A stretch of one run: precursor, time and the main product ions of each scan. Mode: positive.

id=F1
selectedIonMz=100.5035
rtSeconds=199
mz        height
-------------------
99.948    999
100.942   157

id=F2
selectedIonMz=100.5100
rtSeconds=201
mz        height
-------------------
97.931    958
98.983    999

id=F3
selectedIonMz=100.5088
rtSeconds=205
mz        height
-------------------
95.951    985
96.010    703
98.984    999

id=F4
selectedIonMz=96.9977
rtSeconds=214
mz        height
-------------------
95.953    999

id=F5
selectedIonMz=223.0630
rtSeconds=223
mz        height
-------------------
95.971    50
96.943    37
97.969    999
98.965    43
100.931   67
100.971   40
113.961   313
115.977   65
116.975   155
117.982   46
119.087   47
123.041   55
125.079   70
126.968   76
127.984   39
128.861   40
128.929   56
131.087   47
131.970   44
143.965   44
144.056   61
149.021   41
150.024   43
152.956   78
154.068   50
156.973   42
164.993   43
173.984   42
183.944   48
184.037   46
184.215   61
191.010   88
191.985   41
207.034   85
209.013   157
210.015   40

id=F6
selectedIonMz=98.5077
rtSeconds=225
mz        height
-------------------
95.947    165
96.010    999
96.057    182
96.949    196

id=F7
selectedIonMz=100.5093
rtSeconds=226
mz        height
-------------------
95.952    999
96.010    287
97.931    335
98.999    378

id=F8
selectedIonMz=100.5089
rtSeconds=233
mz        height
-------------------
95.958    521
97.931    730
98.968    686
98.979    999

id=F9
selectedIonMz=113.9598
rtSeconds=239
mz        height
-------------------
95.051    237
96.008    224
96.082    682
97.064    157
98.007    999
98.910    123
100.947   161
100.970   178
101.939   305
108.962   262
109.006   212
109.881   119
110.972   127
112.018   216
112.110   212

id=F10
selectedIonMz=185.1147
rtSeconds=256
mz        height
-------------------
96.936    39
97.968    999
98.964    78
100.933   103
113.963   207
115.979   37
116.970   114
117.980   35
118.941   183
118.968   64
124.895   32
126.966   125
127.978   49
128.939   126
131.974   42

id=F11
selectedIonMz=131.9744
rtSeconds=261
mz        height
-------------------
95.012    152
95.049    82
96.007    494
96.936    91
97.008    999
97.974    147
98.006    369
99.001    289
99.018    88
100.013   86
101.010   82
104.017   115
106.013   249
107.009   176
108.987   141
109.948   91
111.967   171
113.963   814
115.059   93
115.963   728
116.027   115
116.977   268
117.961   260
118.980   210
120.025   93
121.965   160
122.961   152
123.013   86
123.962   187
124.964   230
125.957   157
126.967   174
127.971   110
128.961   325
130.062   125
131.970   290

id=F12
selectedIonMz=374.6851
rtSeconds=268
mz        height
-------------------
101.098   89
102.051   102
129.099   124
147.114   292
167.081   999
185.093   258
188.070   75
195.070   73
207.040   63
211.084   70
217.131   223
221.006   63
225.922   73
226.156   155
227.134   68
232.134   79
233.098   207
234.104   103
236.868   69
244.166   953
245.128   148
245.166   141
245.191   79
246.125   88
251.030   65
268.917   74
268.988   104
270.976   66
274.940   68
286.156   69
290.005   86
291.979   103
313.128   73
316.334   64
324.849   69
352.361   63

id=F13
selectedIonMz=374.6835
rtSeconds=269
mz        height
-------------------
102.054   101
110.073   59
120.077   99
129.103   139
130.044   56
130.086   61
140.084   54
147.111   174
167.081   872
185.089   328
216.881   59
217.129   211
218.140   66
226.097   54
226.152   308
227.150   82
233.094   350
236.873   63
242.181   58
244.166   999
244.235   55
245.141   106
245.170   229
267.016   60
280.930   55
284.863   60
285.044   55
287.000   71
312.842   57
317.137   63
319.708   63
326.844   80
327.855   91
355.063   81
366.233   63
367.238   80

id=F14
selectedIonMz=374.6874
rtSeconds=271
mz        height
-------------------
99.985    99
104.055   127
107.046   93
113.062   90
115.036   98
124.996   85
129.093   144
130.085   88
131.927   107
147.111   322
167.081   680
167.122   115
185.091   427
217.134   225
218.139   133
218.865   101
226.162   106
233.095   255
233.167   101
244.090   96
244.166   999
245.167   245
265.121   101
267.872   91
273.083   123
279.939   101
281.926   95
286.816   120
292.031   88
303.317   98
318.201   87
320.857   103
321.120   95
332.920   107
352.853   98
368.268   95

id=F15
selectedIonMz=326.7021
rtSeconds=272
mz        height
-------------------
95.087    284
97.102    108
103.075   298
109.098   193
111.077   115
123.116   114
127.971   121
129.102   120
130.049   176
139.114   153
147.076   437
167.137   107
169.133   477
185.170   483
188.872   195
190.876   147
191.168   108
197.124   242
197.910   108
202.869   121
208.875   117
213.159   300
218.866   135
227.100   195
229.222   121
244.128   999
244.870   208
245.142   115
246.860   445
264.875   412
267.265   108
282.884   271
285.014   133
285.282   973
303.301   133
317.306   172

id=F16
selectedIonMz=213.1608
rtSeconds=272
mz        height
-------------------
108.914   170
110.072   83
121.079   81
122.926   75
126.977   80
129.933   122
131.930   999
132.931   75
133.928   152
148.984   90
149.938   165
160.985   83
170.023   54
170.911   57
180.906   91
206.940   60

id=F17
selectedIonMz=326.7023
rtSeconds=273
mz        height
-------------------
95.085    204
97.063    134
97.099    60
101.068   65
103.074   127
109.099   77
117.094   101
121.100   75
129.070   62
129.097   75
130.048   200
147.076   441
169.132   382
172.853   71
185.164   607
190.869   81
197.125   128
198.131   106
200.877   101
202.872   98
211.143   131
213.159   222
215.189   73
218.881   88
227.103   161
244.129   999
245.133   204
246.860   429
247.866   64
263.881   72
264.873   315
282.884   112
285.278   715
286.279   145
310.215   217
317.295   90

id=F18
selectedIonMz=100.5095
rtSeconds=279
mz        height
-------------------
99.948    999
100.946   159

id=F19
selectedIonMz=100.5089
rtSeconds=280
mz        height
-------------------
98.984    999

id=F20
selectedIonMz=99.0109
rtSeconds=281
mz        height
-------------------
95.951    999

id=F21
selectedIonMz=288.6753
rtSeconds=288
mz        height
-------------------
103.964   32
109.073   42
110.072   999
111.073   109
112.038   33
113.965   136
115.958   220
116.069   167
117.072   57
127.861   38
128.869   67
130.079   37
137.090   32
149.023   35
156.868   84
172.864   96
175.079   38
175.118   48
178.133   199
188.885   33
190.869   116
196.932   31
206.124   38
207.140   61
208.885   66
223.151   91
224.154   53
231.116   70
273.041   32

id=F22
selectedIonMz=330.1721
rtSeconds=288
mz        height
-------------------
100.942   61
113.965   88
119.089   93
120.087   77
128.878   72
156.865   209
171.113   85
172.861   530
174.875   59
188.893   72
190.870   999
191.870   143
196.114   72
200.866   578
201.869   134
202.873   339
204.882   133
206.918   63
208.884   318
209.873   68
214.872   93
218.874   185
220.879   74
222.897   59
226.104   85
226.890   325
228.874   79
236.881   80
237.889   60
238.925   59
245.113   69
246.866   104
254.886   76
264.868   100
282.883   180
282.915   64

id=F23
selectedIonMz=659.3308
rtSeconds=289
mz        height
-------------------
113.056   56
120.087   76
143.119   66
171.114   93
172.111   61
174.132   43
182.959   39
217.134   248
218.135   98
232.088   42
245.114   999
246.111   130
246.131   138
254.061   39
268.178   103
269.167   57
273.150   47
316.164   47
341.762   51
392.163   64
409.877   39
412.814   40
415.230   58
421.395   43
422.161   44
464.734   40
468.917   43
483.706   44
489.236   76
490.247   57
493.258   41
497.727   51
523.222   47
532.866   45
535.007   54
562.273   41

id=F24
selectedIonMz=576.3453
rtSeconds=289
mz        height
-------------------
110.072   639
116.070   397
133.965   195
138.060   98
183.147   874
201.060   98
211.150   823
213.160   122
218.952   110
223.157   999
224.150   187
224.173   100
245.131   137
251.150   735
251.209   112
252.145   235
277.863   137
279.178   98
283.092   98
324.312   100
326.201   422
326.256   98
327.200   208
348.188   129
363.820   162
371.809   158
387.910   100
407.430   102
417.672   112
422.753   108
424.262   127
457.349   102
461.277   189
461.421   112
479.066   123
521.228   112

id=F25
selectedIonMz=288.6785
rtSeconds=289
mz        height
-------------------
95.057    72
95.090    75
96.047    58
105.070   57
110.070   999
111.081   68
113.963   139
115.957   326
116.073   120
116.966   67
117.070   80
121.061   53
131.048   53
132.959   57
133.969   180
142.988   56
143.100   62
146.976   54
149.031   79
159.007   52
162.872   51
165.976   52
166.053   53
178.130   248
179.002   79
184.882   74
190.869   75
200.867   57
206.124   65
208.884   113
210.948   55
223.154   93
224.165   65
229.946   59
233.137   61
242.948   52

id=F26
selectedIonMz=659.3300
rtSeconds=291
mz        height
-------------------
129.966   31
169.103   57
171.128   34
172.114   31
202.117   31
217.130   172
218.147   31
227.104   34
240.175   51
245.112   999
246.113   164
268.161   84
273.159   45
326.299   35
326.949   35
344.206   31
369.302   34
387.232   54
392.187   49
412.189   36
416.830   31
438.234   34
445.355   34
445.959   50
451.228   49
462.223   44
467.522   38
487.284   43
489.230   157
496.806   42
502.688   40
541.021   35
548.235   36
580.539   32
597.724   31

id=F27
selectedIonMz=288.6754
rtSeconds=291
mz        height
-------------------
95.064    127
103.075   63
110.071   999
113.058   113
113.965   142
115.956   349
116.069   175
122.071   58
129.103   124
131.976   78
132.983   68
133.974   142
145.093   57
146.071   70
149.050   55
151.080   59
156.096   58
156.878   75
171.126   77
172.860   76
178.132   200
181.107   57
188.994   83
189.053   62
190.871   87
200.868   118
207.888   61
207.919   59
220.914   106
223.150   192
226.074   58
228.877   108
243.183   77
251.141   83
251.164   81
280.064   59

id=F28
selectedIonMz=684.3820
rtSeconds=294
mz        height
-------------------
133.068   105
140.137   70
142.977   65
148.072   70
185.166   84
197.128   88
212.106   72
213.083   74
215.134   169
230.113   999
231.118   244
232.122   67
243.131   851
244.145   172
244.896   70
286.088   63
318.806   105
324.865   72
329.177   163
342.247   75
356.221   758
357.234   203
427.274   76
436.699   65
443.307   74
448.337   72
455.316   102
485.164   89
486.982   89
498.769   77
538.822   72
541.264   94
543.414   101
545.327   65
548.045   72
603.937   89

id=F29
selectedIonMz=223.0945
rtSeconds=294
mz        height
-------------------
95.046    102
95.979    140
96.936    68
97.969    999
98.973    118
100.932   127
104.050   80
105.071   107
106.073   78
110.072   84
113.963   476
116.975   200
117.981   94
118.946   113
120.924   84
121.072   100
126.966   72
130.986   92
131.084   137
135.080   80
141.067   84
141.953   156
142.990   80
145.005   87
149.005   111
149.095   78
152.063   130
155.971   78
157.000   73
177.101   86
184.988   83
191.000   406
191.024   105
195.015   92
207.030   164
209.010   248

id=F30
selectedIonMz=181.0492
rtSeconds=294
mz        height
-------------------
95.053    50
95.980    50
97.969    999
98.969    60
98.985    30
99.934    46
100.932   64
113.963   219
114.966   36
115.978   41
118.941   204
119.001   32
119.071   35
120.954   32
127.976   59
128.939   126
131.973   64
145.999   30
151.040   45
166.077   35

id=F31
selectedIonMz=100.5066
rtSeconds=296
mz        height
-------------------
97.935    917
98.983    999

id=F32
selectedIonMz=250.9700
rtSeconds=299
mz        height
-------------------
97.967    106
102.936   49
110.072   258
113.962   239
114.965   56
115.959   999
116.960   84
117.958   123
125.074   59
129.100   72
132.967   71
133.967   491
134.967   58
140.965   60
147.986   78
150.005   67
151.040   53
152.904   63
156.084   63
162.987   52
175.010   53
175.089   58
180.070   49
180.997   62
188.902   68
191.014   80
192.012   59
198.931   68
198.984   58
209.028   102
212.953   49

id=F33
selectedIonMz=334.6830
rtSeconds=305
mz        height
-------------------
112.109   107
113.062   132
137.868   104
141.100   338
156.104   312
163.874   102
167.079   616
175.029   125
183.146   372
184.108   161
195.078   418
201.123   999
202.117   102
212.102   631
213.118   151
218.868   188
223.028   113
229.122   104
229.154   575
230.153   153
234.991   134
236.125   146
239.141   117
244.134   180
247.956   109
254.942   111
261.087   150
264.142   125
268.895   169
275.965   109
282.904   140
287.163   102
290.232   109
298.847   150
309.147   222
327.191   113

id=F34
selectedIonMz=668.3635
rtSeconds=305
mz        height
-------------------
113.033   45
167.083   59
183.149   62
184.103   136
201.124   58
212.102   393
212.151   49
213.100   66
213.150   51
229.153   999
230.153   95
239.146   46
307.012   66
309.165   66
326.172   62
328.853   45
334.808   47
343.198   154
354.160   49
355.069   44
377.253   64
395.257   45
423.238   48
440.251   177
441.254   103
467.935   45
482.665   55
492.718   66
501.242   61
507.354   45
520.462   53
525.708   53
529.156   53
543.373   49
560.949   58
566.239   50

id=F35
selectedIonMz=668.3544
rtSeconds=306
mz        height
-------------------
136.074   54
144.050   47
184.106   142
195.073   80
212.105   425
213.101   111
221.092   56
229.112   50
229.154   999
229.204   63
230.159   185
281.056   62
285.005   51
326.170   83
327.124   62
327.170   73
343.199   73
349.233   45
354.994   45
356.060   56
359.026   61
375.347   55
390.336   49
394.236   46
395.262   45
423.219   57
424.246   66
440.252   201
468.188   46
522.800   46
546.225   46
564.544   51
599.633   46
599.686   46
636.721   52
655.547   50

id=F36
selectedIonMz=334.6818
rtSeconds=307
mz        height
-------------------
115.049   101
124.008   82
125.071   128
141.107   180
156.103   193
159.004   89
160.063   93
167.082   202
183.114   190
183.149   95
184.109   296
185.125   84
185.953   84
186.895   100
193.008   92
195.086   149
201.124   999
212.107   498
213.095   142
217.879   84
218.864   140
226.835   82
229.152   254
229.169   277
230.161   115
234.907   84
235.099   89
243.922   82
252.873   82
266.147   84
267.082   93
267.890   90
281.117   93
293.850   84
309.148   263
310.832   106

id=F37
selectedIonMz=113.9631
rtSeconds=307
mz        height
-------------------
96.080    178
96.967    155
97.007    206
97.970    230
98.006    999
99.005    174
100.944   325
103.942   210
104.012   159
105.014   214
107.017   218
108.007   404
112.029   178
113.963   670

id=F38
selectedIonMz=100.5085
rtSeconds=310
mz        height
-------------------
98.980    999
98.999    687

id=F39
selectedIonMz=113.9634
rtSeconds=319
mz        height
-------------------
96.009    321
96.049    97
96.087    65
97.967    162
98.005    999
98.082    133
98.999    101
100.941   216
100.962   109
101.945   99
105.944   85
107.013   204
108.962   61
112.116   85
113.963   235

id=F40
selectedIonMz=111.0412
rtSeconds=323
mz        height
-------------------
95.953    80
96.009    34
97.933    54
97.952    47
98.957    42
99.948    999
100.945   112
104.963   33

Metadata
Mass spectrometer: compact
Study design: Wild type and laeA regulator mutant Penicillium solitum were grown on cheese curd agar and extracted with acetonitrile. The design compares the secondary metabolite profiles of the mutant with wild type, with an uninoculated agar control.
Sample: method: LC-MS/MS, Bruker compact; run type: blank
Project: 20200304 WT laeA P.solitum extracts
Keywords: fungi, laeA
MassIVE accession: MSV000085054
